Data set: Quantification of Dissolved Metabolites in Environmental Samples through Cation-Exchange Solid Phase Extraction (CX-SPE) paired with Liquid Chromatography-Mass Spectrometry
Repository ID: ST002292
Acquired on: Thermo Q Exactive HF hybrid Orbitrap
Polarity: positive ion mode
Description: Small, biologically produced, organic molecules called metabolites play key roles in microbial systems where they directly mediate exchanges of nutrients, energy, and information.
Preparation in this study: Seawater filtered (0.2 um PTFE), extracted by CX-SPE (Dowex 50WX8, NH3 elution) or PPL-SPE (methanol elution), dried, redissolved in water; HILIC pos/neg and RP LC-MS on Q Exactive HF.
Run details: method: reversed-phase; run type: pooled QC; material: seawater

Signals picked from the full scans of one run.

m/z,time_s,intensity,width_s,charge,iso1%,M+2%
370.075,272,1.8e5,3,1,18,-
232.170,272,8.1e4,4,-,-,-
115.076,272,7.0e4,25,-,-,-
146.060,273,2.3e5,4,-,-,-
195.099,273,8.2e4,4,-,-,-
109.102,274,2.9e5,4,1,10,-
183.157,274,6.9e4,10,-,-,-
155.107,274,1.8e5,4,-,-,-
236.222,274,1.2e5,4,-,-,-
594.370,274,2.5e5,3,1,34,-
213.146,274,8.7e4,5,-,-,-
436.231,274,6.8e4,3,-,-,-
534.313,275,1.7e5,3,1,34,-
111.021,275,4.0e5,2,-,-,-
274.180,276,7.7e4,4,-,-,-
182.190,276,6.6e4,5,-,-,-
196.059,276,6.6e4,4,-,-,-
175.546,276,1.1e5,3,-,-,-
275.142,277,4.8e5,3,1,15,-
212.074,277,4.0e5,4,1,11,-
170.027,277,3.2e5,4,1,9,-
252.067,277,1.8e5,3,-,-,-
188.563,277,3.4e5,8,-,-,-
340.260,277,2.3e5,3,1,22,-
385.317,278,6.5e4,3,-,-,-
188.563,278,3.6e5,4,-,-,-
197.063,278,6.7e4,4,-,-,-
111.021,279,4.4e5,11,-,-,-
184.133,279,1.4e5,4,-,-,-
190.050,279,1.3e5,3,-,-,-
139.112,279,1.1e5,4,-,-,-
157.122,279,1.1e5,4,-,-,-
182.129,280,1.3e5,4,-,-,-
102.533,280,2.1e5,26,-,-,-
244.100,280,1.9e5,3,-,-,-
180.102,280,8.8e4,4,-,-,-
161.060,281,1.2e5,4,-,-,-
150.091,281,1.2e5,7,-,-,-
210.058,281,3.6e5,5,1,11,-
188.563,282,2.9e5,2,2,12,-
163.039,282,1.1e5,3,-,-,-
194.118,282,2.2e5,199,-,-,-
242.175,282,1.2e5,3,-,-,-
197.117,282,4.0e5,3,1,13,-
134.071,283,1.1e5,3,-,-,-
430.557,283,5.7e5,7,2,32,-
320.171,283,8.8e4,3,-,-,-
99.014,283,6.4e4,4,-,-,-
222.499,283,6.4e4,4,-,-,-
149.060,284,1.6e5,4,-,-,-
196.097,284,6.8e4,3,-,-,-
130.065,284,9.5e4,4,-,-,-
164.060,284,9.1e4,3,-,-,-
121.029,284,1.5e5,3,-,-,-
287.197,284,1.2e5,3,-,-,-
173.117,284,1.2e5,3,-,-,-
173.071,284,1.2e5,9,-,-,-
195.100,284,7.1e4,5,-,-,-
109.102,285,2.5e5,4,-,-,-
147.062,285,6.7e4,4,-,-,-
198.055,285,1.5e5,3,-,-,-
162.998,285,6.8e4,154,-,-,-
188.563,285,3.4e5,4,-,-,-
155.107,285,1.6e5,7,-,-,-
190.050,286,4.1e5,3,1,10,-
148.076,286,1.7e5,5,-,-,-
251.186,287,8.1e4,4,-,-,-
190.090,287,7.3e4,4,-,-,-
227.983,287,1.0e5,244,-,-,-
214.180,287,8.4e4,39,-,-,-
165.074,287,7.6e4,3,-,-,-
547.333,288,7.0e4,3,1,34,-
391.284,288,3.1e5,1,1,26,-
447.347,288,1.4e5,2,-,-,-
199.988,288,5.2e5,288,-,-,-
216.159,288,1.9e5,3,1,13,-
569.315,288,1.5e5,5,-,-,-
139.112,288,1.0e5,8,-,-,-
157.122,288,7.5e4,8,-,-,-
91.055,289,3.9e5,4,1,7,-
161.060,289,1.1e5,3,-,-,-
134.071,289,1.0e5,4,-,-,-
638.396,289,7.1e4,3,-,-,-
250.180,289,7.7e4,5,-,-,-
123.117,289,7.5e4,21,-,-,-
188.563,289,3.7e5,3,-,-,-
206.081,289,7.1e4,5,-,-,-
342.080,290,1.2e5,2,-,-,-
350.082,290,7.0e4,2,-,-,-
174.953,290,1.3e5,376,-,-,-
214.050,290,1.2e5,4,-,-,-
111.021,291,4.3e5,5,-,-,-
163.075,291,9.6e4,6,-,-,-
147.044,291,8.4e4,4,-,-,-
107.086,292,1.1e5,17,-,-,-
134.090,292,2.6e5,1,-,-,-
578.339,292,7.7e4,2,-,-,-
183.111,293,9.6e4,2,-,-,-
190.050,293,2.0e5,4,-,-,-
436.342,293,6.6e4,10,-,-,-
